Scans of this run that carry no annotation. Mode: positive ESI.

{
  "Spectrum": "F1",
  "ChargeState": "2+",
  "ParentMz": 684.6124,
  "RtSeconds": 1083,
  "peaks": [[648.6345, 542], [402.3568, 278], [401.3523, 210], [388.9122, 84], [387.3445, 102], [386.3407, 225], [385.3282, 1000], [384.3909, 187], [384.3253, 742], [383.3898, 334], [382.3860, 406], [381.3810, 128], [366.3645, 114], [365.3611, 110], [355.2995, 124], [174.4801, 73], [154.5011, 76], [145.1004, 139], [132.0888, 138], [131.0855, 294], [122.0962, 86], [118.0494, 98], [117.0699, 238], [106.0731, 89], [105.0699, 538], [103.1494, 73], [101.1154, 127], [100.1118, 310]]
}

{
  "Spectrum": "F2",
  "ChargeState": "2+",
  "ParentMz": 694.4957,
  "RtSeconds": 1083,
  "peaks": [[676.6807, 261], [675.6761, 92], [663.4531, 99], [607.3896, 314], [551.3279, 530], [495.2650, 1000], [439.2026, 376], [412.4312, 208], [411.4299, 193], [410.4175, 79], [394.4038, 65], [383.3961, 76], [383.1398, 72], [382.3864, 212], [381.3829, 245], [364.3561, 102], [253.0371, 39], [183.2241, 42], [121.0547, 41], [117.1383, 127], [115.1491, 51], [101.1156, 47], [100.1118, 487], [78.7956, 46], [70.2861, 38], [64.6131, 40], [61.0643, 31], [57.0702, 40]]
}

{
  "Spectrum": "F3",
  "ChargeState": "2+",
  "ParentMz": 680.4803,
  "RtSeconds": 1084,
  "peaks": [[698.1832, 52], [663.4379, 54], [607.3887, 262], [551.3292, 428], [495.2658, 1000], [443.3156, 39], [439.2036, 409], [383.1378, 84], [382.3861, 59], [174.8408, 39], [136.8133, 41], [109.1798, 43], [100.1119, 78], [91.9982, 41], [88.7928, 47], [86.9497, 38], [79.5702, 34]]
}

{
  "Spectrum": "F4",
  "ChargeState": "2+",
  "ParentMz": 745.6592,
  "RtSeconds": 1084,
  "peaks": [[703.6212, 66], [668.6121, 142], [415.3744, 202], [414.3728, 115], [404.3695, 185], [403.3671, 153], [402.3544, 298], [401.3548, 583], [400.3539, 128], [387.3448, 778], [386.3410, 631], [385.3282, 741], [384.3255, 1000], [367.2989, 65], [363.9187, 69], [356.3010, 72], [355.2977, 162], [348.3644, 58], [159.1169, 60], [145.1012, 148], [143.0854, 69], [131.0854, 191], [122.0958, 121], [117.0697, 162], [106.0732, 128], [105.0697, 764], [60.0809, 191], [60.0556, 92]]
}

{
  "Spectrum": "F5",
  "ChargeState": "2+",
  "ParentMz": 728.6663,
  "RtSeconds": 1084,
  "peaks": [[665.5957, 112], [403.3674, 88], [401.3524, 489], [400.3190, 33], [399.3362, 67], [386.3406, 453], [384.3253, 1000], [382.3859, 47], [382.3108, 69], [381.3784, 43], [355.2992, 133], [271.7824, 34], [255.9561, 31], [250.0487, 48], [231.2967, 33], [159.1170, 40], [157.1009, 33], [145.1002, 51], [143.0853, 36], [131.0855, 161], [130.9027, 31], [122.0963, 60], [117.0698, 124], [105.0698, 410], [95.0857, 35], [91.1263, 32], [83.0850, 44], [64.1265, 34]]
}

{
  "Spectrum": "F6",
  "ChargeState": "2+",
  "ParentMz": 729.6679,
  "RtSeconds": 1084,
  "peaks": [[698.0118, 54], [697.4435, 55], [666.5995, 105], [483.9050, 54], [429.3828, 183], [412.3564, 428], [402.3536, 177], [401.3527, 416], [387.3445, 186], [386.3417, 440], [385.3289, 445], [384.3253, 1000], [356.3031, 55], [355.2987, 136], [195.1145, 57], [187.1482, 64], [173.1316, 49], [162.1198, 48], [159.1164, 77], [145.1009, 124], [143.0853, 54], [131.0853, 261], [122.0965, 82], [120.0806, 64], [117.0694, 224], [106.0733, 79], [105.0698, 604], [95.0859, 61]]
}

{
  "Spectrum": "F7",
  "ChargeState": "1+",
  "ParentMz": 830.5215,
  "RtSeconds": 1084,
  "peaks": [[464.1051, 22], [442.5368, 22], [184.0732, 1000], [123.1376, 26], [102.8612, 23], [86.0961, 73]]
}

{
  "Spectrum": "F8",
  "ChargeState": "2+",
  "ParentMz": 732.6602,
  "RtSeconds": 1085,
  "peaks": [[669.6177, 188], [665.5944, 97], [405.3735, 164], [404.3710, 253], [403.3604, 258], [402.3542, 245], [401.3517, 451], [388.3478, 750], [387.3443, 1000], [386.3374, 738], [385.3286, 589], [384.3253, 837], [367.2991, 65], [357.3055, 60], [356.3009, 102], [355.2984, 147], [184.0732, 166], [173.1322, 49], [145.1011, 70], [143.0851, 53], [132.0889, 56], [131.0853, 212], [122.0965, 118], [118.0730, 55], [117.0696, 148], [106.0731, 227], [105.0698, 783], [91.9907, 41]]
}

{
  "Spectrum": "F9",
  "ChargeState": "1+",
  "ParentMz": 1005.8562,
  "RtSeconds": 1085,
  "peaks": [[1005.8525, 1000], [968.3168, 45], [775.8685, 39], [705.5884, 788], [583.0110, 49], [505.2125, 42], [463.6511, 45], [269.7060, 46], [211.2574, 37], [96.8614, 42], [91.9916, 43]]
}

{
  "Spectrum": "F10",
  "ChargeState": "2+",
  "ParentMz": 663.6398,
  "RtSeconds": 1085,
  "peaks": [[645.6280, 49], [607.3896, 108], [551.3275, 433], [495.2652, 1000], [439.2025, 567], [383.1396, 204], [381.3836, 119], [364.3566, 31], [327.0769, 49], [100.1119, 66], [57.0701, 68]]
}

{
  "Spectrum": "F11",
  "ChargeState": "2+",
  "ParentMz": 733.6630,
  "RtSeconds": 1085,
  "peaks": [[670.6160, 127], [666.6017, 125], [410.2210, 68], [404.3680, 94], [403.3582, 193], [402.3549, 624], [401.3513, 321], [389.3499, 270], [388.3463, 675], [387.3442, 660], [386.3345, 459], [385.3280, 1000], [384.3255, 701], [357.3059, 81], [236.3117, 69], [184.0730, 452], [160.0842, 69], [145.1009, 89], [134.3816, 71], [132.0877, 61], [131.0845, 151], [122.1839, 74], [121.2110, 63], [117.0698, 127], [111.7702, 61], [106.3377, 61], [106.0732, 332], [105.0697, 665]]
}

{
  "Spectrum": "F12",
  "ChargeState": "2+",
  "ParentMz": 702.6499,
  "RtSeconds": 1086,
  "peaks": [[666.5993, 143], [639.5770, 33], [402.3560, 474], [401.3520, 342], [385.3285, 1000], [384.3256, 921], [375.3376, 115], [368.3011, 38], [367.2990, 57], [358.3099, 381], [356.3010, 142], [355.3001, 124], [215.1792, 29], [201.1638, 29], [187.1483, 63], [173.1328, 43], [159.1166, 33], [146.1040, 32], [145.1010, 123], [143.0855, 38], [132.0889, 59], [131.0854, 297], [122.0965, 77], [118.0732, 43], [117.0698, 240], [106.0731, 59], [105.0698, 484], [95.0856, 34]]
}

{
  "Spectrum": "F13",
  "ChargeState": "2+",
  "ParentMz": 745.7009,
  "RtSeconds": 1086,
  "peaks": [[723.6457, 62], [668.6147, 143], [432.4005, 95], [431.3974, 63], [415.3748, 341], [414.3704, 169], [404.8754, 59], [404.3695, 206], [403.3661, 179], [402.3549, 343], [401.3558, 515], [400.3571, 88], [387.3443, 689], [386.3407, 509], [385.3287, 613], [384.3254, 1000], [368.2994, 63], [367.3004, 86], [356.2999, 85], [355.2990, 168], [132.0886, 63], [131.0853, 168], [122.0962, 137], [117.0697, 190], [106.0733, 147], [105.0699, 693], [104.8738, 54], [60.0809, 124]]
}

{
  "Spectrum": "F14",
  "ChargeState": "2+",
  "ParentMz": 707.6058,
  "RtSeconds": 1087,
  "peaks": [[707.6033, 1000], [689.5416, 44], [686.7395, 50], [424.1734, 41], [334.3375, 40], [184.0727, 95], [144.3503, 37], [116.4086, 38], [95.1623, 33], [94.5899, 32], [92.2269, 37], [80.4182, 35], [65.5109, 28], [65.3949, 39], [60.4745, 29], [55.2205, 29]]
}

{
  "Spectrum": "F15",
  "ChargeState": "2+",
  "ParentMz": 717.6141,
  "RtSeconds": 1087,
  "peaks": [[668.6135, 111], [663.5883, 90], [417.3464, 196], [404.3703, 256], [403.3683, 158], [402.3548, 240], [401.3500, 358], [400.3178, 68], [399.3358, 95], [392.7278, 56], [387.3441, 847], [386.3409, 628], [385.3293, 564], [384.3258, 1000], [382.3110, 169], [373.3289, 60], [372.3260, 212], [359.3136, 64], [355.2987, 177], [169.1003, 55], [159.1174, 84], [145.1007, 78], [143.0854, 63], [131.0853, 222], [122.0963, 205], [117.0698, 197], [106.0733, 107], [105.0697, 979]]
}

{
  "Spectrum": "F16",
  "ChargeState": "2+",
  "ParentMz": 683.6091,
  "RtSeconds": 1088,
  "peaks": [[647.6348, 803], [401.3525, 270], [386.3408, 142], [384.3257, 1000], [383.3896, 505], [382.4363, 42], [382.3865, 831], [382.3105, 42], [381.3833, 371], [367.2995, 35], [366.3625, 127], [365.3607, 150], [364.3569, 83], [355.2997, 98], [187.1486, 32], [159.1163, 35], [145.1012, 81], [131.0855, 206], [122.0963, 44], [118.1417, 38], [117.1385, 65], [117.0696, 140], [109.1010, 42], [105.0698, 383], [101.1152, 132], [100.1119, 523], [95.0853, 42], [83.0855, 38]]
}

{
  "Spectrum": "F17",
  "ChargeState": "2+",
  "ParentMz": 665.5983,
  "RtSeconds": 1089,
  "peaks": [[647.6437, 696], [497.2706, 32], [440.2051, 21], [383.3989, 1000], [381.3832, 988], [366.3725, 221], [364.3570, 196], [117.1385, 231], [100.1120, 987], [83.0856, 64], [55.0545, 24]]
}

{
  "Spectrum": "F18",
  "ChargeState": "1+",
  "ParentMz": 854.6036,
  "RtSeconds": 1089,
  "peaks": [[184.0732, 1000], [86.0963, 58]]
}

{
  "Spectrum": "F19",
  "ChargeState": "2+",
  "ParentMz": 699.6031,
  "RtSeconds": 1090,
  "peaks": [[417.3432, 183], [401.3524, 516], [400.3594, 856], [399.3340, 242], [384.3269, 1000], [382.3103, 310], [379.3360, 103], [367.2998, 111], [355.4115, 115], [355.2948, 180], [215.3517, 122], [157.1017, 104], [131.0847, 223], [122.0962, 154], [120.8400, 94], [117.0699, 240], [113.5378, 99], [105.0696, 980], [88.1047, 94], [77.3525, 98], [67.5617, 82]]
}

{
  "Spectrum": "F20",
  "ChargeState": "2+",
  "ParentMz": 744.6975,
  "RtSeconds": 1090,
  "peaks": [[667.6118, 46], [631.6556, 36], [587.3596, 38], [431.3985, 116], [417.3794, 36], [414.3724, 562], [403.3689, 224], [401.3530, 500], [400.3576, 88], [399.3359, 39], [386.3407, 917], [384.3254, 1000], [382.3117, 45], [367.2987, 67], [357.3398, 35], [355.2999, 144], [236.3006, 35], [184.0733, 44], [173.1324, 36], [145.1007, 76], [131.0853, 139], [122.0967, 94], [117.0698, 146], [105.0697, 663], [95.0854, 35], [91.9914, 53], [60.0809, 117], [59.0606, 50]]
}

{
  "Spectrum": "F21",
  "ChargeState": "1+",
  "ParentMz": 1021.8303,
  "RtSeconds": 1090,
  "peaks": [[1021.8303, 1000], [927.6660, 42], [829.5791, 42], [721.5670, 48], [164.9106, 35]]
}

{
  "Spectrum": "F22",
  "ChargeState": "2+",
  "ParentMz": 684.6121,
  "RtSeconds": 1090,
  "peaks": [[648.6390, 297], [429.0864, 144], [418.9954, 126], [402.3551, 195], [386.3420, 148], [385.3288, 703], [384.3970, 100], [384.3252, 652], [383.3878, 199], [382.3871, 205], [360.0285, 167], [359.0276, 1000], [356.3015, 120], [355.0693, 291], [299.0598, 165], [285.0092, 185], [239.0943, 379], [225.0430, 367], [167.0549, 326], [149.0448, 97], [145.1011, 128], [131.0852, 297], [117.0696, 228], [106.0732, 127], [105.0696, 445], [100.1121, 135], [91.0573, 615], [73.0468, 242]]
}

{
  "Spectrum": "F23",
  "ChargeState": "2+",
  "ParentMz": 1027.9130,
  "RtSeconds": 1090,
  "peaks": [[1063.1061, 45], [665.5983, 369], [588.6789, 43], [434.4948, 50], [427.3120, 53], [401.3527, 690], [385.3273, 69], [384.3252, 1000], [355.2993, 96], [346.2703, 42], [285.1355, 43], [167.2895, 51], [158.5475, 39], [131.0858, 121], [117.0698, 89], [105.0697, 172], [96.9246, 43], [91.0540, 42]]
}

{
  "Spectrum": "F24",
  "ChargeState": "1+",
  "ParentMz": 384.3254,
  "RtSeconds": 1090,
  "peaks": [[384.3262, 1000], [336.0412, 322], [313.3477, 332], [103.0753, 449], [100.0350, 268], [88.0051, 261], [59.0493, 690], [57.0700, 584]]
}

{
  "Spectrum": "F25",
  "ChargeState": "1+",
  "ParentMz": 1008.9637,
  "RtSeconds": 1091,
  "peaks": [[708.5992, 76], [707.5928, 102], [706.5867, 53], [663.6387, 23], [646.6312, 40], [645.6281, 996], [381.3833, 1000], [364.3569, 215], [117.1383, 26], [100.1119, 310], [83.0856, 22]]
}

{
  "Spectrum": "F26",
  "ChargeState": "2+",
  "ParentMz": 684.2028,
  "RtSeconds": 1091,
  "peaks": [[648.6375, 126], [647.6348, 565], [429.0874, 156], [402.3544, 102], [401.3520, 329], [386.3405, 129], [385.3309, 256], [384.3259, 1000], [383.3896, 491], [382.3858, 666], [381.3821, 304], [365.3607, 138], [359.0282, 705], [355.2979, 149], [355.0694, 209], [299.0617, 206], [285.0104, 227], [239.0938, 236], [225.0432, 224], [167.0556, 231], [149.0448, 111], [131.0853, 265], [117.0697, 198], [105.0697, 489], [101.1153, 151], [100.1121, 507], [91.0574, 358], [73.0467, 264]]
}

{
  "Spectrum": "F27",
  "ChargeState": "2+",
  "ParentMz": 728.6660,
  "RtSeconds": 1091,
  "peaks": [[665.5958, 95], [401.3521, 372], [392.6871, 61], [386.3418, 341], [384.3255, 1000], [355.2997, 97], [272.3376, 56], [272.2815, 63], [263.2109, 63], [229.5155, 60], [213.1325, 48], [200.9568, 54], [131.0854, 168], [129.6783, 51], [117.0698, 124], [110.7526, 58], [105.0696, 313], [91.9913, 102], [80.7712, 47]]
}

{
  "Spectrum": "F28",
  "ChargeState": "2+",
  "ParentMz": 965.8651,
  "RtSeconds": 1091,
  "peaks": [[647.6343, 823], [646.6318, 719], [645.6271, 185], [401.3508, 115], [384.3257, 261], [383.3891, 329], [382.3863, 1000], [381.3830, 850], [366.3622, 65], [365.3598, 219], [364.3564, 191], [355.2980, 37], [131.0852, 40], [118.1418, 29], [117.1384, 117], [117.0698, 41], [105.0695, 61], [101.1152, 152], [101.1091, 22], [100.1119, 642]]
}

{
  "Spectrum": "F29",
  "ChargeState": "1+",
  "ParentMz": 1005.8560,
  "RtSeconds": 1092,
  "peaks": [[1005.8552, 997], [705.5889, 1000]]
}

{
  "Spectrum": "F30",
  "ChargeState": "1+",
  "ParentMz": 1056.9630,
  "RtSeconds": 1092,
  "peaks": [[665.5983, 150], [591.1717, 77], [401.3507, 196], [384.3259, 356], [361.6662, 75], [232.7728, 83], [183.0001, 56], [156.8423, 56], [108.9231, 56], [74.0963, 1000]]
}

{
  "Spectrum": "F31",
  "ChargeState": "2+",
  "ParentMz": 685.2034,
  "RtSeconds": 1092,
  "peaks": [[667.6104, 27], [403.3681, 139], [401.3529, 135], [386.3412, 1000], [385.3279, 24], [384.3257, 567], [367.2998, 31], [355.2989, 88], [187.1480, 30], [145.1007, 60], [131.0854, 132], [122.0962, 74], [117.0698, 109], [109.1009, 23], [105.0698, 587], [81.0698, 23]]
}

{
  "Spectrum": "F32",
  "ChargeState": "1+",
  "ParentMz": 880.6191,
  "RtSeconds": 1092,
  "peaks": [[407.2889, 25], [195.0368, 134], [184.0732, 1000], [138.0371, 20], [124.9995, 32], [116.9678, 52], [114.9285, 21], [86.0962, 76]]
}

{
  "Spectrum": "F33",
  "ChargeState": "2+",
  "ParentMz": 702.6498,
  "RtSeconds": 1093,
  "peaks": [[666.6004, 126], [402.3552, 441], [401.3520, 360], [385.3288, 1000], [384.3256, 816], [375.3361, 52], [368.3018, 56], [367.2996, 48], [358.3094, 228], [356.3017, 136], [355.2995, 122], [201.1636, 39], [187.1479, 57], [173.1324, 34], [159.1166, 47], [146.1045, 25], [145.1008, 111], [143.0854, 33], [132.0887, 65], [131.0854, 266], [122.0963, 84], [118.0733, 34], [117.0697, 180], [106.0732, 68], [105.0697, 431], [95.0854, 33], [83.0854, 28], [81.0698, 27]]
}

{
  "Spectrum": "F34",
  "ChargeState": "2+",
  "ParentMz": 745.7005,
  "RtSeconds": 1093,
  "peaks": [[697.8135, 129], [588.3397, 125], [503.3345, 146], [425.4302, 125], [415.3759, 306], [414.3717, 376], [404.3715, 202], [403.3670, 185], [402.3547, 342], [401.3535, 606], [389.1663, 134], [387.3444, 844], [386.3405, 455], [385.3280, 850], [384.9460, 115], [384.3264, 1000], [356.2998, 148], [355.2992, 190], [324.6831, 131], [277.4500, 129], [217.1308, 115], [184.0737, 185], [131.0854, 251], [117.0699, 162], [106.0726, 130], [105.0697, 978], [63.8121, 127], [60.0808, 140]]
}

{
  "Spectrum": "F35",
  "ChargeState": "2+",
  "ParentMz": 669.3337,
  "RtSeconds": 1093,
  "peaks": [[673.8952, 150], [436.1449, 123], [387.3441, 309], [386.3402, 848], [385.9663, 123], [222.8353, 113], [179.9626, 142], [120.8828, 132], [115.1304, 142], [105.0699, 1000], [77.6795, 98], [63.4902, 97], [60.3629, 117], [58.3187, 116], [56.2089, 100], [53.8136, 98]]
}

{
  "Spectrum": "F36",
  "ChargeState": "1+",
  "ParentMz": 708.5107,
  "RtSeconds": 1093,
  "peaks": [[663.4534, 63], [607.3896, 252], [551.3273, 421], [495.2650, 1000], [439.2025, 436], [383.1401, 90], [57.0700, 29]]
}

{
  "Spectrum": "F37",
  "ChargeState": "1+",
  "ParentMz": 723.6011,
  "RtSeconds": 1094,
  "peaks": [[723.5989, 1000], [495.2649, 125], [423.3057, 38], [385.0236, 36], [356.3339, 36], [316.8271, 34], [233.0365, 43], [143.9386, 37], [103.0190, 33], [60.0808, 48], [59.0636, 28]]
}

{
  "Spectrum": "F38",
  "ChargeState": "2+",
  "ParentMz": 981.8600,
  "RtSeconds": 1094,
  "peaks": [[873.9514, 84], [681.5868, 94], [665.5844, 100], [526.4366, 73], [417.3450, 182], [407.4193, 95], [401.3539, 463], [400.3185, 100], [399.3370, 91], [384.3253, 1000], [355.2968, 172], [215.2757, 67], [145.1000, 80], [140.3043, 64], [133.1348, 58], [131.0854, 106], [118.5060, 60], [117.0698, 91], [105.0696, 448]]
}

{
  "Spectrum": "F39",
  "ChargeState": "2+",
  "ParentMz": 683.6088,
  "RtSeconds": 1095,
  "peaks": [[647.6339, 795], [645.6286, 41], [401.3530, 335], [386.3410, 79], [384.3253, 1000], [383.3894, 468], [382.3865, 703], [381.3833, 338], [367.2979, 42], [366.3646, 102], [365.3589, 183], [364.3574, 78], [355.2988, 165], [201.1635, 31], [187.1477, 50], [173.1320, 34], [159.1163, 31], [145.1007, 93], [131.0854, 193], [122.0965, 33], [117.1386, 81], [117.0697, 183], [105.0697, 328], [101.1154, 156], [100.1119, 501], [95.0855, 33], [83.0855, 39], [81.0697, 49]]
}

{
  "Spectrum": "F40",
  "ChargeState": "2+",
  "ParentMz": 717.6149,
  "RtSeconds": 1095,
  "peaks": [[668.6156, 83], [645.2214, 69], [435.5520, 64], [417.3452, 155], [404.3708, 169], [403.3652, 121], [402.3551, 191], [401.3524, 421], [400.3201, 77], [399.3376, 119], [387.3441, 754], [386.3419, 591], [385.3290, 416], [384.3253, 844], [382.3096, 216], [372.3291, 144], [356.3048, 114], [355.2993, 122], [281.7715, 62], [280.4808, 61], [214.4128, 62], [201.1666, 62], [145.1012, 81], [131.0855, 237], [122.0961, 145], [117.0695, 102], [110.2734, 60], [105.0698, 1000]]
}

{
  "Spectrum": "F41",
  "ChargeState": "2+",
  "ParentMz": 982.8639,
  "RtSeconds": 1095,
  "peaks": [[682.5887, 124], [665.5869, 168], [401.3527, 474], [385.3279, 327], [384.3250, 1000], [355.4510, 97], [355.3005, 141], [284.9480, 97], [267.0382, 108], [239.3462, 104], [221.4254, 107], [214.6220, 97], [197.6931, 90], [131.0854, 135], [122.4910, 98], [117.0700, 209], [105.0698, 377], [79.5294, 78], [69.7657, 83]]
}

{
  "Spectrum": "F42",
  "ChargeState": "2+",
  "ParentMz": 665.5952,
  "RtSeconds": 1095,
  "peaks": [[647.6439, 783], [497.2729, 25], [496.2667, 23], [384.3250, 33], [383.3988, 1000], [381.3832, 997], [366.3722, 246], [364.3563, 228], [117.1384, 198], [100.1119, 978], [83.0852, 42], [55.0544, 28]]
}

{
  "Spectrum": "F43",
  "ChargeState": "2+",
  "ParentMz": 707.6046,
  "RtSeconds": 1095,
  "peaks": [[707.6045, 1000], [552.3285, 59], [430.6619, 50], [415.8076, 67], [407.7018, 54], [371.3774, 48], [371.3313, 53], [353.1005, 62], [184.0738, 87], [145.7721, 51], [119.0524, 42], [60.2522, 44], [57.9219, 39]]
}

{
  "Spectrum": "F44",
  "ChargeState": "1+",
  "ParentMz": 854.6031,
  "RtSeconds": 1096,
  "peaks": [[184.0731, 1000], [124.9998, 26], [86.0963, 75]]
}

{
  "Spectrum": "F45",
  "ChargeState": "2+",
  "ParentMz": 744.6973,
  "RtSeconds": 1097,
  "peaks": [[667.6124, 93], [663.5760, 36], [431.4011, 48], [414.3716, 171], [410.0472, 28], [403.3673, 256], [401.3522, 379], [400.3597, 146], [399.3349, 35], [386.3407, 957], [384.3249, 1000], [382.3091, 46], [367.2990, 31], [355.2987, 127], [187.1469, 28], [184.0731, 79], [173.1328, 28], [155.0876, 40], [145.1013, 60], [131.0854, 155], [122.0965, 89], [119.6640, 30], [117.0699, 87], [111.7826, 28], [105.0696, 586], [60.0808, 157], [60.0558, 46], [59.0605, 65]]
}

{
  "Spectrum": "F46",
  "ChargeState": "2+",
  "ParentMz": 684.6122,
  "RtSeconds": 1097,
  "peaks": [[648.6348, 399], [458.9068, 67], [402.3543, 253], [401.3518, 176], [386.3401, 220], [385.3284, 1000], [385.2830, 114], [384.3933, 180], [384.3266, 676], [383.3925, 325], [382.3867, 327], [381.3844, 88], [365.3581, 66], [359.0281, 72], [356.3028, 129], [306.2280, 81], [267.0016, 80], [202.6846, 75], [185.7046, 72], [174.4432, 87], [159.1173, 70], [131.0855, 213], [117.0698, 198], [106.0728, 145], [105.0698, 458], [101.1154, 89], [100.1118, 197], [88.9261, 79]]
}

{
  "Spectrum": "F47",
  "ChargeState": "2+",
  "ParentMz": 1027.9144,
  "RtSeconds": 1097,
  "peaks": [[697.8726, 78], [665.5920, 377], [617.3045, 82], [461.8106, 87], [401.3519, 666], [385.3254, 111], [384.3254, 1000], [355.8809, 77], [355.2994, 155], [254.7940, 71], [168.5253, 75], [145.1013, 87], [131.0856, 178], [108.3414, 73], [105.0697, 211], [72.5007, 59]]
}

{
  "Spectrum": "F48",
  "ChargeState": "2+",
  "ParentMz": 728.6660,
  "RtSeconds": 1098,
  "peaks": [[665.5942, 114], [401.3512, 410], [400.3190, 40], [386.3419, 217], [384.3255, 1000], [382.3843, 65], [367.2978, 39], [355.2982, 93], [327.3037, 37], [287.3822, 36], [214.5056, 31], [181.1985, 35], [159.1178, 38], [145.1011, 69], [131.0857, 180], [130.4999, 34], [122.0961, 37], [117.0697, 135], [105.0697, 309], [93.0707, 35], [91.9978, 65], [91.5310, 35], [89.0379, 32], [87.3642, 34], [85.9798, 45], [75.3513, 38], [65.6827, 30]]
}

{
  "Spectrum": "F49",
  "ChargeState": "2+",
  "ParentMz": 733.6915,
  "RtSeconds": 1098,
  "peaks": [[698.0770, 90], [670.6104, 99], [666.5978, 247], [405.3740, 158], [404.3667, 147], [403.3570, 176], [402.3545, 538], [401.3512, 258], [389.3496, 110], [388.3459, 628], [387.3419, 551], [386.3339, 529], [385.3286, 1000], [384.3256, 673], [356.3026, 109], [296.1770, 79], [199.0912, 85], [192.3851, 92], [184.0733, 975], [174.3908, 83], [145.1013, 90], [131.0852, 215], [120.7749, 87], [117.0695, 195], [113.1701, 77], [106.0730, 236], [105.0697, 567], [91.9983, 130]]
}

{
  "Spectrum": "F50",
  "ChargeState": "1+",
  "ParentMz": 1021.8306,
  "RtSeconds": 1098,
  "peaks": [[1021.8302, 1000], [897.0092, 116], [789.3996, 128], [724.6630, 132], [697.6113, 112], [625.8856, 108], [240.9697, 107], [226.0164, 115], [87.9024, 90]]
}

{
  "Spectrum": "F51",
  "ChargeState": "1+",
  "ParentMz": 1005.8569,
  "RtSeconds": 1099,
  "peaks": [[1005.8548, 1000], [893.3282, 25], [705.5886, 945], [169.2172, 24], [113.1282, 20]]
}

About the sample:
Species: Homo sapiens
MS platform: Thermo Q Exactive Orbitrap
Preparation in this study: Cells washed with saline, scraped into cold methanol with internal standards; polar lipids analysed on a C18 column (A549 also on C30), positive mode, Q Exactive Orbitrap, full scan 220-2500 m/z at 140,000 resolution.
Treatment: 13C3 serine tracer
Method: reversed phase C30, positive mode
Strain: A549
Genotype: wild type
Time: 24 hours
Material: lung cancer cells
Data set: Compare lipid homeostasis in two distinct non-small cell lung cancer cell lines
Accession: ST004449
